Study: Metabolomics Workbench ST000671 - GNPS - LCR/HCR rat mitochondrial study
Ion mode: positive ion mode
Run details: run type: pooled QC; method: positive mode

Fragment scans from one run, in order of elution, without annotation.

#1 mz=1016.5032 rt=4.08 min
1016.507 9999 | 132.138 4836 | 86.100 523

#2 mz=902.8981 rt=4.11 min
885.365 9999 | 886.367 2198 | 767.284 962 | 807.316 708 | 689.241 378 | 649.207 235

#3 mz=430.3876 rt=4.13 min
430.391 9999 | 100.115 1957 | 88.113 1139 | 102.133 920 | 156.141 674 | 174.159 534 | 297.275 465 | 247.936 424

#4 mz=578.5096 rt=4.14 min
561.486 9999 | 479.377 6540 | 543.478 2935 | 419.379 1415 | 100.108 716 | 279.235 660 | 461.371 636 | 445.373 417 | 179.110 264

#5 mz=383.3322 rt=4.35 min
383.330 9999 | 322.991 5273 | 339.005 2235 | 256.966 1135 | 174.928 669 | 339.041 559 | 322.944 545 | 325.298 365 | 218.914 299 | 172.981 266

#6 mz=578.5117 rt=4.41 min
578.514 9999 | 561.475 6474 | 543.487 5205 | 561.494 3283 | 240.986 1434 | 561.511 547

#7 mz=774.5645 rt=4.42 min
756.554 9999 | 774.565 9662 | 184.073 2519 | 756.508 202

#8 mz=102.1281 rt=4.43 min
102.129 9999 | 60.084 2766 | 60.046 2136 | 60.062 300

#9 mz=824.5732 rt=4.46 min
824.579 9999 | 806.573 8891 | 806.601 1704 | 184.073 1522 | 806.508 1111 | 805.527 222

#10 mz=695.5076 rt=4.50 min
695.512 9999 | 636.446 1925 | 580.534 1878 | 512.443 1857 | 579.527 78

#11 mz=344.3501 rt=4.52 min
327.078 9999 | 327.010 5771 | 344.347 4741 | 174.991 3174 | 98.984 2771 | 250.997 2663 | 77.038 749 | 152.059 585 | 233.044 435 | 327.104 343

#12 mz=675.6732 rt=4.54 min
184.072 9999 | 338.345 5422 | 321.313 1057 | 185.077 802

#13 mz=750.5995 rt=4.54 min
413.266 9999 | 750.609 3171 | 413.238 705

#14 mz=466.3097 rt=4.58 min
371.245 9999 | 293.196 4443 | 119.083 1887

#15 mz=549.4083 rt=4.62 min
489.251 9999 | 317.104 8608 | 549.409 8495 | 487.137 1376 | 204.975 614 | 169.094 203

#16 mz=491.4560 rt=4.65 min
491.455 9999 | 100.113 3766 | 101.113 2175 | 83.087 828 | 418.369 491 | 123.115 355 | 392.289 264

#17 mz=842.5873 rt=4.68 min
842.589 9999 | 184.073 1138 | 824.567 1108 | 742.512 675 | 782.501 467 | 824.595 246 | 782.404 160 | 702.468 152 | 659.454 147 | 505.478 129

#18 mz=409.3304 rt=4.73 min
392.288 9999 | 149.023 5756 | 409.333 4143 | 150.028 3442 | 167.032 1723 | 296.913 328 | 251.163 302

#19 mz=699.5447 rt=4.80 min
699.538 9999 | 184.071 3706 | 601.499 416 | 639.299 321

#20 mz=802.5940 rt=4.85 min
784.581 9999 | 802.587 9223 | 184.073 2154 | 722.555 603 | 783.576 201

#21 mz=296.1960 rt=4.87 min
254.147 9999 | 166.014 9694 | 149.023 5358 | 205.083 3593 | 196.147 3514 | 184.023 1701

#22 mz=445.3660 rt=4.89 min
445.363 9999 | 385.357 1028 | 280.962 1016 | 428.374 570 | 249.182 522 | 417.375 450 | 399.359 440 | 296.994 380 | 262.960 357 | 427.351 342

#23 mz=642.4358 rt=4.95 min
625.404 9999 | 642.439 9696 | 105.072 1388 | 505.359 1144 | 385.303 500

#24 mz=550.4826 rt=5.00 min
550.481 9999 | 490.256 6542 | 318.110 3547 | 88.112 1546 | 489.268 754 | 295.101 586 | 167.064 294 | 204.978 244

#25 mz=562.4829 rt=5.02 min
562.484 9999 | 100.113 2614 | 502.323 1027 | 502.364 821 | 484.190 807 | 475.311 400 | 88.122 344 | 83.084 334 | 317.106 327 | 479.254 201

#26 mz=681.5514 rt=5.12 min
681.559 9999 | 622.478 3191 | 498.490 2895 | 474.473 920 | 622.512 632 | 498.468 377

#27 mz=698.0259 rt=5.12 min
638.453 9999 | 514.458 7339 | 639.444 1363 | 474.462 722 | 515.465 565 | 146.983 481

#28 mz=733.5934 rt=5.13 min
675.540 9999 | 733.583 4343 | 184.073 2607 | 675.581 405

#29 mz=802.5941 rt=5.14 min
784.588 9999 | 802.599 7885 | 184.072 2832

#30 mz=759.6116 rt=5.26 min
701.556 9999 | 184.073 2213
